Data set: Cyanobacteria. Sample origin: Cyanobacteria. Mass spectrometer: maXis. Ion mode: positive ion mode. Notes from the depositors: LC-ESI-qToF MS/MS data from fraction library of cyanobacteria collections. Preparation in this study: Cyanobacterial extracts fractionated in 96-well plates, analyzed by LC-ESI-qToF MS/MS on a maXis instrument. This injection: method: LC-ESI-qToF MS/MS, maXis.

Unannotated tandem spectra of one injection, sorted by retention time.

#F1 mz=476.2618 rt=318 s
113.937:7 125.058:8 137.096:7 141.124:7 179.196:8 182.093:10 185.132:7 223.100:6 234.120:6 236.111:7 247.878:6 250.177:100 250.920:7 251.177:25 252.176:6 273.081:8 293.207:9 308.883:7 323.111:8 334.067:6 335.217:6 341.992:7 347.134:7 360.173:10 362.132:10 362.651:7 365.141:6 369.134:6 378.170:7 387.140:7 392.156:6 394.892:8 415.169:6 417.219:8 473.197:7 473.256:12

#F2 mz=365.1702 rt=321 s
103.051:29 107.963:30 135.077:34 171.001:32 193.076:33 207.102:35 226.948:45 229.160:31 234.155:33 236.129:32 237.121:26 241.131:29 253.208:26 269.175:36 273.045:38 278.020:24 283.110:32 287.315:25 291.156:26 302.863:26 303.149:25 307.060:26 307.157:27 312.130:31 327.205:42 331.221:31 335.082:34 342.176:31 362.219:27 363.208:100

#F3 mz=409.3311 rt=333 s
110.058:10 128.964:12 133.936:10 145.065:11 145.098:12 149.093:11 162.087:26 163.095:12 179.828:11 180.073:12 181.058:12 183.036:13 187.117:11 198.063:11 223.876:15 226.088:14 246.192:12 247.189:11 250.147:11 255.118:15 276.936:11 280.864:11 281.138:12 309.205:11 324.841:11 325.150:11 328.221:12 340.236:13 366.253:12 370.236:11 372.250:100 372.902:11 373.253:50 379.417:11 406.288:13 407.272:28

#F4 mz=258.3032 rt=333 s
103.054:80 108.090:100 134.940:82 145.174:82 153.057:91 160.984:86 165.157:82 167.007:89 178.951:80 183.066:93 195.064:80 229.221:86 232.999:100 241.945:100

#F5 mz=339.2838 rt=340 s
83.866:22 107.082:20 109.097:15 116.982:16 119.081:18 135.111:15 156.113:22 161.093:15 165.055:20 173.131:16 175.984:24 181.116:22 195.985:22 197.098:17 213.104:14 225.155:20 235.142:17 236.098:16 251.096:19 251.195:19 257.181:17 261.076:16 261.109:14 262.106:17 263.055:14 263.158:14 264.205:16 272.919:17 275.203:26 296.696:19 297.201:16 304.258:19 321.239:15 337.019:20 337.103:100 337.196:29

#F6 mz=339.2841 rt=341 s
113.091:23 133.099:20 139.110:29 153.084:22 163.107:20 175.114:22 182.972:26 190.131:27 191.145:20 193.081:23 193.115:23 203.147:26 215.058:30 216.274:24 219.161:22 220.746:22 225.150:24 231.240:22 233.199:24 239.065:26 245.121:20 249.179:24 261.148:19 262.123:21 275.191:32 277.174:21 280.161:26 281.134:21 282.076:25 287.993:31 291.186:20 324.224:22 325.196:20 325.235:25 336.729:24 337.105:100

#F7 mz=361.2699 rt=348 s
77.988:9 105.034:5 106.039:6 127.019:5 134.984:7 138.037:6 157.069:6 157.101:7 162.975:6 163.074:100 164.075:19 165.060:8 167.009:5 170.907:6 189.029:5 204.051:6 206.091:7 211.101:6 217.079:5 237.099:5 243.090:7 249.915:5 257.133:7 262.209:5 281.144:5 290.293:5 297.043:8 301.105:7 311.142:7 316.122:5 319.137:6 329.661:6 330.217:6 337.197:6 339.218:5 343.155:5

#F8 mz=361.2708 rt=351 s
96.868:6 102.904:11 105.035:12 106.034:9 123.078:8 137.987:7 158.965:7 160.989:12 163.074:100 171.144:8 191.847:7 205.791:7 214.014:8 219.776:9 230.121:9 235.130:8 243.094:8 243.115:10 250.894:9 255.129:8 263.154:8 277.177:14 283.866:7 287.172:8 296.107:7 301.245:8 311.247:7 317.096:7 318.224:8 320.130:8 342.274:8 347.092:9 359.193:7

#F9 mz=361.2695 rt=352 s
74.095:10 99.003:10 105.033:32 106.040:12 135.057:11 160.994:10 162.970:18 163.043:13 163.075:100 164.078:21 171.118:16 177.098:12 178.998:10 185.104:12 191.106:11 195.045:12 199.137:11 203.920:13 205.078:12 207.101:13 211.078:10 221.109:11 225.902:10 243.095:11 263.154:10 265.171:12 279.185:11 283.203:10 285.108:12 286.303:11 303.061:11 317.163:10 319.144:10 329.129:12 329.263:14 349.183:12

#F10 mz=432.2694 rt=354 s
109.863:43 128.894:37 167.065:41 175.111:35 188.065:37 207.093:46 218.054:42 237.082:45 248.131:50 260.119:49 271.166:33 288.165:49 289.176:34 291.115:36 292.937:45 310.949:36 322.248:41 326.122:39 328.001:33 341.020:45 350.270:44 354.240:36 355.218:46 355.245:54 362.919:39 363.256:81 365.136:100 366.134:65 377.121:38 385.171:46 386.133:43 398.109:55 403.132:39 429.309:40 430.197:43 430.278:36

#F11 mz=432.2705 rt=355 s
149.096:18 161.993:18 182.985:20 226.951:17 234.111:22 262.151:19 263.064:16 263.106:17 284.191:18 299.149:16 301.197:20 315.015:17 319.048:16 319.186:16 327.222:16 332.002:18 339.335:20 352.181:17 355.244:16 357.220:24 358.346:19 359.001:20 364.232:16 364.782:19 365.132:100 366.138:20 367.154:19 373.223:16 376.031:16 381.998:25 389.024:19 395.088:18 395.745:20 405.168:17 425.749:19 429.671:16

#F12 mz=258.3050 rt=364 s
101.954:31 122.053:25 125.060:27 140.944:28 147.055:30 147.120:27 163.077:35 169.062:31 179.964:30 197.187:24 210.134:26 211.162:29 215.952:29 216.116:34 218.110:31 236.980:25 242.812:36 243.137:28 256.268:26 256.300:100

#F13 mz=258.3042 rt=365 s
110.976:15 121.101:18 157.079:17 165.016:20 165.039:14 167.091:17 169.953:13 172.119:18 175.006:13 176.031:14 179.958:16 219.101:18 233.731:15 241.016:14 243.047:14 256.119:20 256.266:16 256.299:100

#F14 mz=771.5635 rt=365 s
132.991:79 137.110:84 193.081:61 199.109:79 207.141:80 213.130:79 233.147:67 333.146:87 352.957:74 353.218:62 363.234:82 365.137:67 365.247:85 383.174:61 387.142:61 389.264:74 408.914:72 409.804:74 410.236:66 432.192:100 459.290:66 474.178:61 476.817:70 487.255:61 493.235:61 510.187:62 535.284:61 550.315:72 627.135:75 662.389:82 683.743:66 702.790:74 752.450:62 753.439:66 768.034:62 768.933:72

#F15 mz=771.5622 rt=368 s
134.021:100 157.064:62 165.101:66 215.070:70 220.929:64 225.091:66 259.064:89 301.176:62 328.080:88 369.118:68 369.221:66 373.174:91 394.243:79 397.899:70 399.253:64 399.830:68 404.280:75 429.094:62 436.206:75 441.158:88 443.209:64 451.247:64 453.359:82 455.234:70 472.788:64 545.229:68 556.284:66 622.806:82 657.318:88 661.852:73 685.373:64 703.608:100 716.410:98 723.346:66 767.312:80 767.504:71

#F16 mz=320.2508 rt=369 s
97.064:42 105.069:44 124.082:46 142.900:46 160.129:54 162.973:100 166.836:43 179.059:57 191.070:47 199.143:46 220.151:51 242.979:43 250.941:40 257.184:48 261.044:41 261.141:47 272.137:46 275.194:31 276.055:53 288.205:45 290.083:44 295.156:54 301.220:45 318.122:33 318.188:55

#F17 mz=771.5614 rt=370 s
137.091:61 149.104:77 158.960:79 197.098:70 226.944:63 243.134:72 251.124:82 257.146:77 287.162:75 292.199:67 298.922:97 317.245:79 345.148:77 401.898:65 403.240:63 405.910:63 431.208:67 447.067:74 447.269:67 469.242:65 474.915:70 476.274:67 489.062:75 517.228:67 523.265:67 563.319:72 590.356:65 590.419:61 632.073:68 644.881:70 662.722:100 693.027:70 727.022:63 744.279:67 756.851:72 769.423:68

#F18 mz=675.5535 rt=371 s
78.062:9 121.059:18 147.079:8 177.129:9 204.105:10 251.132:87 252.136:30 253.145:9 254.118:9 257.144:11 266.179:9 267.942:10 269.140:53 287.153:17 288.154:12 290.124:9 296.769:12 303.117:9 337.105:10 338.112:8 343.133:9 350.214:9 359.210:9 361.234:9 381.212:10 393.114:9 424.133:10 463.310:100 463.385:11 464.313:19 465.326:10 479.703:10 481.317:27 482.326:20 631.229:9 673.386:10

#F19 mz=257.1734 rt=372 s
64.984:20 91.888:17 95.083:20 107.082:21 108.087:19 112.124:26 115.102:21 121.024:21 136.126:20 139.109:21 141.039:24 149.128:19 154.127:23 156.138:21 158.118:22 158.980:17 177.161:23 178.166:39 179.140:24 181.060:18 189.164:19 195.171:43 196.176:100 197.076:18 197.183:25 199.064:18 209.111:19 213.160:24 214.119:18 214.190:34 218.107:17 219.102:31 227.095:20 228.092:24 255.019:20 255.248:63

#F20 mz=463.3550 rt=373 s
72.034:4 95.024:5 97.066:5 129.048:5 129.091:6 134.970:5 177.162:7 178.170:5 180.118:6 195.069:8 199.066:7 209.077:10 213.185:7 251.131:100 252.135:25 255.129:5 269.142:52 270.145:11 287.153:12 288.159:6 307.202:4 312.218:5 335.239:5 338.152:5 338.244:9 338.748:6 339.255:8 340.249:5 347.251:8 347.761:5 357.262:5 379.212:7 383.233:5 398.268:6 425.254:5 461.279:6

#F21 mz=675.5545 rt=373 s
112.048:5 139.042:5 157.102:6 198.066:6 207.099:5 221.145:5 251.080:5 251.130:100 252.134:25 253.132:7 257.145:8 265.105:5 269.140:56 270.143:12 271.144:5 287.155:21 288.151:5 325.239:7 353.080:6 371.178:5 377.222:5 439.143:6 441.155:7 442.298:5 463.310:82 464.311:35 465.195:6 465.313:9 466.317:9 468.730:8 481.316:31 482.320:16 493.267:7 613.253:5 657.359:6 673.384:5

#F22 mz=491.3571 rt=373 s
257.147:100 258.152:16

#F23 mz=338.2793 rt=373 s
96.111:11 128.017:8 145.026:8 149.091:8 153.089:10 192.104:10 194.130:13 195.065:15 195.172:8 196.077:10 201.088:9 209.091:8 226.085:9 241.112:8 241.199:9 250.151:9 251.131:100 252.133:25 257.143:13 258.283:8 269.139:57 270.141:25 271.091:11 271.139:9 273.155:11 275.156:9 287.159:19 292.173:10 295.204:14 297.137:13 298.143:13 298.168:8 302.225:11 316.190:15 319.225:10 336.122:11

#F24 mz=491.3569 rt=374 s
257.147:100 258.151:19

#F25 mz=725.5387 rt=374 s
164.115:2 187.070:2 198.055:2 244.166:2 257.147:100 258.149:11 259.154:4 269.143:2 276.154:2 277.144:3 278.082:2 291.153:2 295.143:2 298.066:2 299.053:3 301.063:2 317.188:2 321.199:2 331.159:2 415.205:2 468.290:2 469.281:2 477.282:2 482.212:2 491.309:3 492.306:6 505.214:2 509.293:2 510.241:2 514.245:2 633.646:2 657.349:2 689.417:2 722.372:2 723.473:2

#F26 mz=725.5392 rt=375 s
198.111:3 243.283:3 255.123:3 257.148:100 258.150:15 259.157:3 297.170:3 305.130:3 305.203:3 331.133:3 344.809:3 359.220:4 371.220:3 375.026:3 381.159:3 397.204:3 418.276:4 460.271:3 469.315:3 479.289:4 491.307:18 492.316:4 493.195:3 511.230:3 531.313:3 609.302:3 614.259:3 658.758:3 668.637:3 677.344:3 719.497:3 722.243:4 722.385:4 722.486:3 722.520:4 723.297:3

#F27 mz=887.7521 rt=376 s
66.929:2 194.933:3 195.175:3 246.910:2 247.079:2 248.272:3 251.090:2 251.131:100 252.133:17 257.147:4 258.149:2 269.141:57 270.147:11 271.139:3 285.149:3 287.152:10 288.155:3 291.145:3 379.254:2 401.914:2 425.175:3 458.049:3 463.308:85 464.309:37 465.310:5 467.305:3 481.317:20 482.315:5 483.326:3 491.307:2 594.367:2 675.487:38 675.577:3 676.485:15 677.494:6 693.485:3

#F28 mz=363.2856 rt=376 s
56.974:24 95.924:19 133.072:23 136.075:26 139.030:23 139.114:29 141.183:26 154.899:19 156.133:19 157.124:28 158.980:23 163.074:24 185.923:26 209.109:23 215.080:20 226.942:19 235.121:20 247.902:24 251.926:23 259.112:19 261.215:20 265.138:20 269.135:22 278.082:29 280.124:21 281.168:21 286.310:20 287.307:21 293.108:20 299.163:22 301.153:22 311.712:19 316.013:29 360.218:19 361.159:19 361.233:100

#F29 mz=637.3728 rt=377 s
109.112:17 121.068:18 135.074:16 164.109:37 183.100:19 190.095:19 192.244:20 201.088:20 218.151:18 221.118:18 265.125:23 269.139:17 274.140:29 275.077:20 275.118:17 281.161:16 289.108:17 296.124:51 297.124:18 303.132:31 313.150:16 321.203:27 339.211:16 359.215:28 363.248:23 385.175:100 386.168:33 467.357:17 471.137:17 499.363:17 520.279:17 537.259:46 565.288:18 615.360:16 617.423:17 634.447:22

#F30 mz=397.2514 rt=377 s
67.975:8 98.965:9 100.993:9 117.070:11 133.030:9 144.078:10 144.985:9 149.029:9 157.996:10 161.131:9 183.063:9 185.023:8 187.021:8 207.004:10 208.102:9 227.989:8 235.129:11 239.092:16 245.115:12 249.140:32 263.161:9 269.139:10 296.179:10 301.141:11 303.204:12 309.176:12 329.163:8 336.201:10 354.211:9 361.233:100 361.355:8 362.236:35 363.249:19 364.256:12 365.236:12 395.303:19

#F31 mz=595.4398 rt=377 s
133.846:21 181.998:24 186.980:20 193.095:18 229.108:22 244.125:18 246.054:20 251.131:32 255.095:17 257.112:22 261.102:19 270.140:19 273.150:20 278.116:21 283.130:21 289.054:17 319.180:23 327.248:24 338.171:18 339.193:22 341.208:32 344.118:23 345.110:17 363.250:100 366.147:20 381.197:19 385.367:21 393.224:18 409.156:24 422.287:21 449.284:20 470.246:18 482.278:19 490.856:24 524.277:21 592.361:29

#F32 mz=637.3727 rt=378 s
130.988:16 164.108:20 184.104:15 187.143:15 194.075:15 199.098:16 246.145:19 249.138:16 257.162:17 261.152:18 270.315:15 275.123:28 285.119:17 296.121:24 303.133:20 325.149:17 361.230:16 363.254:35 363.318:17 375.171:16 385.171:100 386.173:24 393.181:20 403.200:18 490.098:16 520.302:16 526.316:17 531.584:18 538.255:27 549.243:15 553.467:17 618.428:21 634.302:28 634.345:18 635.406:20 635.453:17

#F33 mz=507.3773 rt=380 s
146.104:65 147.087:57 148.063:78 162.097:51 162.972:61 171.069:84 177.161:54 179.108:55 185.132:64 213.014:58 213.090:64 239.095:67 251.137:70 252.163:65 257.073:67 270.144:55 303.152:52 304.971:83 337.304:51 349.142:58 359.798:67 381.195:61 401.165:59 417.129:65 421.221:61 429.021:62 468.261:57 481.335:59 482.318:100 504.303:57 505.322:58 505.356:64

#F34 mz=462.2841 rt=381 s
117.070:32 124.118:27 137.117:28 143.026:31 144.054:30 149.092:31 152.993:36 153.047:33 162.094:50 163.088:35 167.145:31 172.069:28 177.087:100 185.071:56 200.074:29 204.094:35 217.087:33 219.096:31 224.171:29 250.174:99 255.171:31 315.175:30 324.091:35 340.154:35 341.226:30 345.142:31 346.122:29 372.246:29 385.215:31 394.232:50 396.254:82 399.094:31 422.987:31 449.094:34 449.913:34 460.265:28

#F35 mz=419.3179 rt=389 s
132.033:59 147.062:64 149.021:53 156.952:53 197.025:61 207.107:54 230.088:53 231.034:61 233.080:83 235.008:60 259.045:63 259.163:56 275.153:57 284.135:57 284.914:50 293.136:100 294.189:79 301.128:67 319.098:56 343.232:56 345.230:53 349.923:60 366.869:69 368.128:69 381.085:53 381.182:59 400.101:53 417.145:54 417.265:79

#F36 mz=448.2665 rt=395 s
139.070:89 161.098:57 174.096:62 201.156:58 226.953:65 231.173:63 250.172:100 260.928:62 261.067:63 262.019:66 262.883:68 275.021:55 347.248:57 349.164:66 358.964:62 364.289:72 365.140:69 383.010:68 383.162:54 385.163:65 401.176:68 403.204:55 428.225:60 431.228:55 439.129:68 446.271:71

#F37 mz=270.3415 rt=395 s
133.101:69 157.021:96 169.155:100 171.058:69 177.046:86 178.993:82 191.002:80 201.082:80 206.926:84 207.104:88 208.967:82 225.227:100 268.257:73

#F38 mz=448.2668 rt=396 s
108.114:21 139.140:30 151.118:25 156.157:21 163.059:22 169.085:27 180.100:29 200.180:23 203.077:27 215.107:26 226.950:41 232.161:22 234.048:30 250.179:100 259.022:24 261.070:25 264.270:23 274.051:25 280.737:21 285.132:22 298.732:29 308.151:28 310.167:22 311.676:21 313.231:23 314.980:29 315.160:28 369.232:29 371.266:29 385.152:26 390.077:26 396.316:22 398.760:23 416.292:36 445.268:24 446.288:37

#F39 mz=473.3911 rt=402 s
119.086:77 137.064:74 158.998:98 188.926:96 212.037:74 214.918:77 242.930:72 254.136:72 274.850:81 292.193:77 292.952:70 321.917:70 343.262:74 360.882:55 373.259:98 382.326:100 393.821:79 395.188:96 397.221:72 398.165:98 407.195:72 419.026:79 425.130:70 469.377:98 471.270:60

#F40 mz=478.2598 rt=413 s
148.832:11 157.062:10 165.129:12 167.988:12 169.008:15 171.136:15 177.158:13 189.095:11 191.101:12 200.995:13 208.125:10 211.061:16 232.929:13 250.178:16 256.263:12 319.024:10 339.182:11 342.264:12 342.975:10 343.215:10 372.879:10 395.252:12 408.252:10 418.778:10 439.176:10 440.311:10 452.191:11 457.803:11 475.280:21 476.251:100
